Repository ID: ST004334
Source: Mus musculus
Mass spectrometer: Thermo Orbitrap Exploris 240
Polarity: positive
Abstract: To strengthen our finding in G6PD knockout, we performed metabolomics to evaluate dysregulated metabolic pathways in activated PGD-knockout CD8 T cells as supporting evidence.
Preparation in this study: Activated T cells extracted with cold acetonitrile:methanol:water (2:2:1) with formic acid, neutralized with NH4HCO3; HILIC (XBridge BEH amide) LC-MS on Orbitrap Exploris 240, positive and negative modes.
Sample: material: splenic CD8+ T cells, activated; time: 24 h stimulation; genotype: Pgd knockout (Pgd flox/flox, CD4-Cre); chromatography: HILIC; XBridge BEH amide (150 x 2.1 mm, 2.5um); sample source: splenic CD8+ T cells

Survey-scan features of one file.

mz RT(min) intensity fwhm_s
269.995 15.77 1.4e6 27
715.457 15.77 1.0e6 16
434.000 15.77 9.0e5 24
825.981 15.77 9.0e5 14
820.921 15.77 8.7e5 18
744.478 15.77 7.7e5 15
497.968 15.79 9.0e6 17
726.937 15.79 4.5e6 20
293.963 15.79 2.2e6 27
755.958 15.79 1.9e6 15
704.955 15.79 1.7e6 22
609.493 15.79 1.3e6 15
786.959 15.79 1.2e6 20
662.475 15.79 1.2e6 16
186.991 15.79 1.2e6 5
469.448 15.79 1.1e6 21
351.997 15.79 8.7e5 25
563.431 15.79 8.5e5 22
878.962 15.79 8.0e5 14
785.480 15.79 7.5e5 13
727.438 15.79 7.3e5 19
128.955 15.80 1.4e6 5
390.994 15.80 1.2e6 26
656.914 15.80 9.7e5 22
480.928 15.82 6.6e6 29
414.956 15.82 3.4e6 31
533.910 15.82 1.9e6 26
227.991 15.82 1.6e6 31
439.926 15.82 1.5e6 25
350.919 15.82 1.1e6 25
518.967 15.82 1.1e6 28
750.898 15.82 8.4e5 25
668.895 15.82 8.4e5 27
202.078 15.82 7.4e5 58
128.954 15.84 5.2e7 15
332.952 15.84 8.7e6 33
398.924 15.84 7.6e6 33
376.942 15.84 3.2e6 32
492.908 15.84 1.9e6 27
246.933 15.84 1.6e6 27
268.916 15.84 1.3e6 28
586.892 15.84 1.1e6 30
157.084 15.84 1.0e6 40
410.905 15.84 9.1e5 29
460.925 15.84 8.5e5 31
375.958 15.84 7.9e5 31
293.955 15.84 6.8e5 32
493.898 15.84 6.7e5 30
316.921 15.85 5.4e6 36
210.957 15.85 2.5e6 37
482.907 15.85 8.3e5 31
400.904 15.87 1.4e6 6
422.885 15.87 1.1e6 6
356.914 15.87 7.1e5 6
234.918 15.88 8.7e6 6
168.946 15.88 5.1e6 6
164.930 15.88 3.7e6 16
274.910 15.88 3.6e6 5
318.900 15.88 2.4e6 5
340.882 15.88 1.5e6 5
144.927 15.88 9.8e5 7
402.883 15.88 8.3e5 6
424.865 15.88 7.8e5 4
261.131 15.90 3.6e6 11
186.912 15.90 1.7e6 6
305.157 15.90 1.7e6 47
142.948 15.90 1.5e6 8
226.905 15.90 1.3e6 7
217.105 15.91 5.3e6 13
128.953 16.06 1.2e6 11
151.096 16.17 7.4e5 11
155.079 16.32 1.2e6 16
134.100 16.32 8.0e5 19
133.097 16.34 1.4e7 5
256.175 16.34 7.2e5 29
133.097 16.39 1.4e7 23
151.096 16.57 9.0e5 28
195.123 16.60 4.4e6 45
203.150 16.65 2.2e6 7
133.097 16.74 4.9e6 16
283.175 16.80 8.2e5 179
156.077 16.86 2.1e6 56
195.122 16.92 4.9e6 17
239.149 16.92 3.1e6 63
151.096 16.97 1.2e6 25
132.102 16.97 8.6e5 11
265.112 16.99 2.4e6 39
175.119 17.06 6.0e7 24
197.101 17.06 7.0e5 11
176.116 17.08 8.3e5 23
239.149 17.10 3.2e6 117
147.113 17.10 1.6e6 4
256.175 17.10 9.1e5 63
344.228 17.10 6.8e5 150
195.123 17.15 5.7e6 72
151.096 17.15 1.4e6 41
130.086 17.17 1.4e6 14
147.113 17.19 3.9e6 14
300.202 17.38 1.3e6 102
132.102 17.57 8.6e5 52
189.160 17.71 1.3e6 15
